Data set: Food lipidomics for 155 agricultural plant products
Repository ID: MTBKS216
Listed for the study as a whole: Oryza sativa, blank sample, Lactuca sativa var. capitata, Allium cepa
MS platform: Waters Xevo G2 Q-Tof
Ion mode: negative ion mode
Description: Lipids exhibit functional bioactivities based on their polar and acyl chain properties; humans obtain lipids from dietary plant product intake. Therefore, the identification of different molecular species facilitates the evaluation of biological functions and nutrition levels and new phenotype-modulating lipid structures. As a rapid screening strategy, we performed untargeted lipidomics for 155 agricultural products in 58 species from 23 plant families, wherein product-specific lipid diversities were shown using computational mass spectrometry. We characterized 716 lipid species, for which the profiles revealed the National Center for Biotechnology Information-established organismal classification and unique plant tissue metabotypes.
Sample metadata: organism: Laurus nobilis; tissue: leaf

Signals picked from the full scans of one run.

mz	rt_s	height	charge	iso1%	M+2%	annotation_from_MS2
197.809	270	9.8e2	-	-	-
795.589	272	1.1e3	1	72	-
815.543	273	9.7e2	-	-	-
825.576	274	2.9e3	1	57	-
830.597	274	1.2e3	-	-	-
804.578	275	6.2e3	-	-	-
794.548	275	8.9e2	-	-	-
846.631	275	2.0e3	-	-	-
863.623	275	1.3e3	1	45	-
800.630	275	9.1e2	-	-	-
805.579	276	3.7e3	1	26	-
836.603	276	1.5e3	1	59	46
801.623	276	9.9e2	-	-	-
501.395	276	9.2e2	-	-	-
742.541	277	2.0e3	-	-	-
697.481	277	1.2e3	1	43	-
847.628	277	1.4e3	1	34	-
780.605	278	1.2e3	-	-	-
743.538	278	9.9e2	-	-	-
696.476	278	9.1e2	-	-	-
672.470	278	2.2e3	-	-	-
1015.653	278	1.0e3	1	35	-
503.412	279	6.1e3	1	34	-
830.592	279	2.0e3	1	42	-
781.613	280	2.8e3	-	-	-
802.571	280	1.6e3	-	-	-
693.452	280	1.3e3	-	-	-
817.591	280	8.9e2	-	-	-
671.467	280	4.3e3	-	-	-
367.359	281	1.6e4	1	25	-
581.526	281	5.8e3	1	47	-
598.518	281	1.7e3	-	-	-
802.587	281	1.1e3	-	-	-
840.584	282	9.5e2	-	-	-
766.620	283	4.1e3	1	21	-
801.591	283	1.3e3	-	-	-
765.621	284	7.4e3	1	47	12
941.485	284	2.9e3	-	-	-
1273.880	284	2.1e3	1	62	45
990.536	284	2.0e3	1	56	27
811.627	284	1.8e3	1	67	-
818.588	284	8.9e2	-	-	-
951.515	285	4.1e4	1	76	42
968.505	285	4.3e3	1	74	49
1065.497	285	3.8e3	1	92	46
989.533	285	1.2e3	-	-	-
782.632	285	8.7e2	-	-	-
942.490	285	2.9e3	1	63	42
495.486	286	1.6e3	-	-	-
1004.476	286	1.2e3	-	-	-
493.461	287	1.0e3	1	38	-
176.845	288	1.5e3	-	-	-
912.621	288	1.3e3	-	-	-
500.449	288	9.1e2	1	53	-
860.651	289	1.3e4	1	50	14	C47H90NO12-
850.620	289	8.2e3	1	65	50	C46H89ClNO10-
814.645	289	8.0e3	1	51	12
877.641	289	5.8e3	1	49	27
191.022	289	1.1e3	-	-	-
974.622	290	2.9e3	-	-	-
670.455	292	1.9e3	-	-	-
673.482	292	1.7e3	1	58	-
697.487	293	1.4e3	-	-	-
100.933	293	2.1e3	-	-	-
109.041	294	9.1e2	-	-	-
803.631	294	1.1e3	-	-	-
844.607	294	9.7e2	1	28	-
812.636	295	1.0e3	-	-	-
828.614	295	1.0e3	1	59	-
803.592	295	9.6e2	-	-	-
765.620	295	3.6e3	1	57	-
801.597	295	1.2e3	-	-	-
381.376	296	1.9e3	-	-	-
158.975	296	1.9e3	-	-	-
811.627	296	1.3e3	-	-	-
780.598	296	1.0e3	-	-	-
488.422	296	1.4e3	-	-	-
109.042	296	8.7e2	-	-	-
467.412	296	2.3e3	1	27	-
533.423	296	2.1e3	1	34	-
176.843	296	2.0e3	-	-	-
487.417	297	3.7e3	-	-	-
779.685	297	2.1e3	-	-	-
693.452	297	1.6e3	-	-	-
670.458	297	1.2e3	-	-	-
780.676	297	9.8e2	-	-	-
842.639	298	3.0e3	-	-	-
842.618	298	3.3e3	-	-	-
158.970	298	1.8e3	-	-	-
832.608	298	1.8e3	1	63	46
854.601	298	1.2e3	-	-	-
488.427	298	9.3e2	-	-	-
100.933	298	2.1e3	-	-	-
801.571	299	9.3e2	-	-	-
843.621	299	2.2e3	-	-	-
697.488	300	1.6e3	-	-	-
859.628	300	1.2e3	-	-	-
697.476	300	1.2e3	-	-	-
109.040	301	8.7e2	-	-	-
874.664	302	3.7e3	1	51	29
864.634	302	3.4e3	-	-	-
843.614	302	1.2e3	-	-	-
828.658	302	1.7e3	-	-	-
867.641	302	8.6e2	-	-	-
988.640	303	1.1e3	1	59	-
775.626	303	1.0e3	-	-	-
891.656	303	1.8e3	1	63	-
693.446	303	1.2e3	-	-	-
865.635	304	1.8e3	1	76	-
775.635	304	1.5e3	1	43	-
953.525	305	1.6e3	-	-	-
695.466	305	1.6e3	-	-	-
766.602	305	1.5e3	1	43	16
969.523	305	1.2e3	-	-	-
842.598	305	9.3e2	-	-	-
529.425	306	1.5e3	-	-	-
828.632	306	1.1e3	-	-	-
970.525	306	1.7e3	-	-	-
765.610	306	2.7e3	-	-	-
813.632	306	1.2e3	-	-	-
764.613	307	9.2e2	-	-	-
765.599	307	2.5e3	-	-	-
801.597	307	1.9e3	1	63	-
811.626	307	4.8e3	1	66	-
971.527	307	1.0e3	-	-	-
969.533	308	1.9e3	-	-	-
158.977	308	1.4e3	-	-	-
545.466	308	1.1e3	1	20	-
180.841	308	9.9e2	-	-	-
532.447	308	2.0e3	-	-	-
673.483	308	1.8e3	-	-	-
766.606	308	1.6e3	-	-	-
693.452	309	1.3e3	1	57	-
609.560	309	5.7e3	1	42	-
531.444	309	5.1e3	-	-	-
109.040	310	1.0e3	-	-	-
1287.933	313	1.3e4	1	109	-
395.391	313	6.4e3	1	36	-
927.508	313	4.2e3	-	-	-
929.509	313	3.7e3	-	-	-
938.915	313	1.1e3	-	-	-
937.538	315	3.9e5	1	75	42
954.531	315	7.9e3	1	79	38
953.556	315	5.5e3	-	-	-
939.694	315	1.8e3	-	-	-
1084.567	315	1.6e3	1	38	-
1081.411	315	1.5e3	1	45	-
1083.560	315	1.4e3	-	-	-
197.808	315	1.0e3	-	-	-
1025.567	315	9.4e2	-	-	-
931.516	315	9.0e2	-	-	-
1051.516	317	7.7e3	1	75	45
987.565	317	1.9e3	1	96	-
992.562	317	1.3e3	1	85	18
991.511	317	1.2e3	-	-	-
1025.551	317	1.1e3	-	-	-
1007.535	317	9.6e2	1	25	-
888.683	318	3.1e3	-	-	-
976.561	318	3.1e3	1	74	-
975.562	318	3.0e3	-	-	-
1054.528	318	2.1e3	-	-	-
999.566	318	1.3e3	-	-	-
1004.562	318	1.2e3	-	-	-
842.668	319	1.3e3	1	60	-
878.654	319	1.1e3	1	59	64
528.481	320	2.0e3	-	-	-
695.466	323	1.2e3	-	-	-
669.452	323	2.3e3	1	37	-
499.424	323	1.4e3	-	-	-
695.480	324	1.1e3	1	52	-
180.840	324	1.1e3	-	-	-
673.484	324	1.3e3	-	-	-
627.536	325	1.0e3	-	-	-
180.842	325	1.3e3	-	-	-
176.843	325	1.6e3	-	-	-
693.456	325	8.9e2	-	-	-
870.664	326	3.5e3	-	-	-
887.664	326	1.0e3	1	70	-
828.615	326	9.5e2	1	54	-
765.621	327	1.4e4	1	57	22
801.596	327	5.3e3	1	56	49
860.638	327	1.7e3	1	70	-
824.671	327	1.1e3	1	36	-
811.627	328	1.3e4	1	56	14
561.455	328	3.0e3	1	52	-
974.722	328	1.2e3	1	57	-
887.658	328	1.2e3	-	-	-
515.447	329	5.3e3	1	42	-
409.408	329	2.3e3	-	-	-
870.626	330	1.1e3	-	-	-
902.696	331	1.1e3	-	-	-
767.636	331	9.6e2	-	-	-
989.517	332	1.3e3	-	-	-
927.505	333	2.5e3	1	72	79
937.534	333	5.7e4	1	72	42
954.528	333	4.5e3	1	78	40
1051.519	333	3.7e3	-	-	-
1053.514	333	2.8e3	-	-	-
976.549	333	2.6e3	1	76	41
975.561	333	1.5e3	-	-	-
988.554	333	9.1e2	-	-	-
954.524	334	4.6e3	1	76	39
951.554	334	1.6e3	1	58	-
999.551	334	1.1e3	-	-	-
195.810	334	8.7e2	-	-	-
1005.537	336	9.6e2	-	-	-
673.488	336	1.5e3	-	-	-
931.514	336	1.0e3	-	-	-
638.599	338	8.9e2	-	-	-
637.585	340	1.7e3	-	-	-
559.474	340	1.6e3	1	30	-
898.642	340	9.3e2	1	52	-
881.652	340	8.0e3	1	66	23
871.630	341	2.7e3	1	47	48
716.603	342	9.0e2	1	37	38
976.739	343	1.2e3	-	-	-
693.456	343	9.6e2	-	-	-
843.688	343	3.7e3	1	52	-
833.656	343	1.3e3	1	67	51
933.701	345	1.2e3	-	-	-
916.709	345	2.7e3	1	60	26
870.708	345	1.3e3	1	72	23
423.422	346	2.0e4	1	34	4
906.685	346	2.9e3	1	49	47
824.622	346	1.4e3	-	-	-
817.665	347	1.2e3	1	62	-
672.467	347	9.4e2	-	-	-
801.595	347	8.7e2	-	-	-
176.842	347	1.6e3	-	-	-
828.596	347	1.5e3	-	-	-
812.618	347	1.2e3	-	-	-
827.685	347	9.6e2	-	-	-
765.621	348	6.1e3	1	52	12
1080.748	350	5.6e3	1	40	-
828.694	350	8.8e2	-	-	-
1069.716	350	2.2e3	1	69	69
1079.743	351	6.9e3	-	-	-
556.515	351	1.6e3	-	-	-
1096.730	351	1.4e3	1	87	-
109.042	353	1.2e3	-	-	-
728.636	353	1.3e3	-	-	-
1096.743	353	9.1e2	-	-	-
158.976	353	1.5e3	-	-	-
527.448	355	5.2e3	-	-	-
695.466	355	1.1e3	-	-	-
191.020	355	1.1e3	-	-	-
843.680	355	8.7e2	-	-	-
528.453	356	3.1e3	1	16	-
898.702	356	1.0e3	1	51	-
710.631	356	1.2e3	-	-	-
780.607	356	2.9e3	1	38	-
874.636	357	1.6e3	-	-	-
883.666	358	8.8e3	1	59	-
873.637	359	3.6e3	1	44	-
673.483	359	1.0e3	-	-	-
672.461	359	1.0e3	-	-	-
876.632	360	9.6e2	-	-	-
845.659	360	1.1e3	-	-	-
543.459	360	1.0e3	-	-	-
827.639	361	1.0e3	-	-	-
1082.745	361	1.0e3	-	-	-
763.599	361	1.0e3	-	-	-
764.609	362	7.5e3	-	-	-
857.652	362	1.2e3	-	-	-
826.631	363	1.7e3	1	53	-
180.841	363	1.5e3	-	-	-
693.452	363	9.1e2	-	-	-
763.605	363	1.7e3	-	-	-
437.435	363	4.0e3	1	30	-
765.615	363	3.5e3	1	29	-
673.480	364	9.0e2	-	-	-
695.468	364	1.1e3	-	-	-
820.605	365	1.6e3	1	52	66
559.474	365	2.4e3	1	41	9
766.623	365	8.9e2	-	-	-
672.463	365	1.1e3	-	-	-
670.451	365	8.7e2	-	-	-
869.559	366	8.2e3	1	53	20
713.646	366	9.1e2	-	-	-
1081.758	368	4.3e3	1	64	30
1071.730	368	2.2e3	1	85	35
1098.736	368	1.3e3	-	-	-
712.644	368	9.7e2	-	-	-
851.635	370	1.6e3	1	45	17
876.660	370	1.5e3	-	-	-
859.666	372	1.3e4	1	53	17
849.637	372	2.8e3	1	60	-
599.503	372	1.3e3	1	55	-
795.629	375	7.9e3	1	63	-
785.598	375	4.6e3	1	45	40
748.615	375	2.7e3	-	-	-
749.622	375	4.1e3	1	62	-
109.041	375	1.1e3	-	-	-
1441.915	376	1.0e3	1	79	-
797.638	376	1.4e3	-	-	-
875.652	376	1.4e3	-	-	-
877.660	376	1.0e3	1	55	-
885.683	377	3.5e3	1	56	16
870.551	378	9.8e2	-	-	-
781.614	379	9.9e2	1	27	-
451.452	379	2.4e4	1	37	6
1057.757	380	2.2e3	1	79	24
1083.768	384	3.2e3	1	62	-
195.813	384	1.4e3	-	-	-
1075.734	384	9.9e2	-	-	-
1085.780	385	9.1e2	-	-	-
158.976	385	9.9e2	-	-	-
555.478	386	7.7e3	1	38	11
180.843	386	9.9e2	-	-	-
669.451	387	1.9e3	-	-	-
1443.919	388	1.5e3	-	-	-
100.931	389	1.4e3	-	-	-
579.532	389	9.7e2	1	26	-
1443.929	390	2.1e3	-	-	-
673.482	390	9.3e2	-	-	-
1444.926	391	1.3e3	-	-	-
180.840	391	1.2e3	-	-	-
176.843	392	2.3e3	-	-	-
109.040	392	8.8e2	-	-	-
158.977	393	1.6e3	-	-	-
197.810	393	1.2e3	-	-	-
465.468	395	4.5e3	-	-	-
763.603	395	4.5e3	1	78	33
587.504	395	1.6e3	-	-	-
197.809	396	1.1e3	-	-	-
466.473	396	1.5e3	-	-	-
1059.767	396	1.4e3	-	-	-
695.464	396	1.0e3	-	-	-
765.622	397	1.1e3	-	-	-
100.934	400	1.9e3	-	-	-
627.535	402	2.7e3	-	-	-
451.448	403	9.4e2	-	-	-
628.540	403	1.5e3	1	22	-
848.600	404	6.5e3	1	66	-
850.606	405	1.8e3	-	-	-
1445.941	405	2.0e3	-	-	-
915.726	406	1.0e3	1	79	-
1446.953	406	1.5e3	-	-	-
905.699	407	9.2e2	-	-	-
299.204	408	1.3e3	-	-	-
916.719	408	9.7e2	-	-	-
671.466	409	2.6e3	-	-	-
819.682	409	9.8e2	-	-	-
669.448	410	2.3e3	1	32	-
515.463	411	9.7e2	1	20	-
479.485	412	2.7e4	1	37	8
559.442	412	1.6e3	-	-	-
862.624	414	8.7e3	1	58	22
773.638	414	8.8e2	-	-	-
583.513	417	2.7e4	1	42	10
1037.827	417	8.7e2	-	-	-
586.528	418	1.0e3	-	-	-
180.839	419	1.4e3	-	-	-
1447.974	421	1.0e3	-	-	-
790.601	422	8.7e2	-	-	-
180.842	423	1.1e3	-	-	-
685.588	425	9.5e2	-	-	-
680.558	427	8.8e2	-	-	-
673.477	428	9.0e2	-	-	-
197.807	429	9.5e2	-	-	-
795.634	430	1.0e3	-	-	-
695.469	431	1.0e3	-	-	-
669.452	432	1.7e3	-	-	-
597.530	432	1.3e3	-	-	-
671.471	432	1.8e3	-	-	-
176.841	433	1.2e3	-	-	-
831.667	435	3.0e3	1	63	28
180.840	436	9.6e2	-	-	-
178.843	436	2.3e3	-	-	-
178.841	436	2.8e3	-	-	-
1065.856	439	1.1e3	-	-	-
158.975	441	1.4e3	-	-	-
195.810	443	1.0e3	-	-	-
611.543	444	6.0e4	1	49	12	C41H71O3-
647.519	445	1.4e3	1	53	56
1053.885	447	8.9e2	-	-	-
673.470	448	9.2e2	-	-	-
180.841	448	1.0e3	-	-	-
989.797	449	9.8e2	-	-	-
990.801	450	1.5e3	-	-	-
1011.790	450	1.3e3	-	-	-
975.820	451	1.8e3	1	57	-
991.813	451	1.1e3	1	33	-
109.041	451	1.0e3	-	-	-
695.458	452	9.0e2	-	-	-
976.820	453	1.5e3	-	-	-
671.466	453	1.4e3	-	-	-
990.800	455	1.1e3	-	-	-
176.843	455	1.4e3	-	-	-
100.934	455	1.4e3	-	-	-
158.976	456	1.4e3	-	-	-
938.525	456	8.7e2	-	-	-
180.838	457	8.9e2	-	-	-
976.826	457	1.0e3	-	-	-
299.203	458	8.9e2	-	-	-
669.456	460	1.3e3	-	-	-
158.976	465	1.2e3	-	-	-
180.839	465	1.0e3	-	-	-
109.042	465	9.3e2	-	-	-
975.823	467	1.4e3	1	64	-
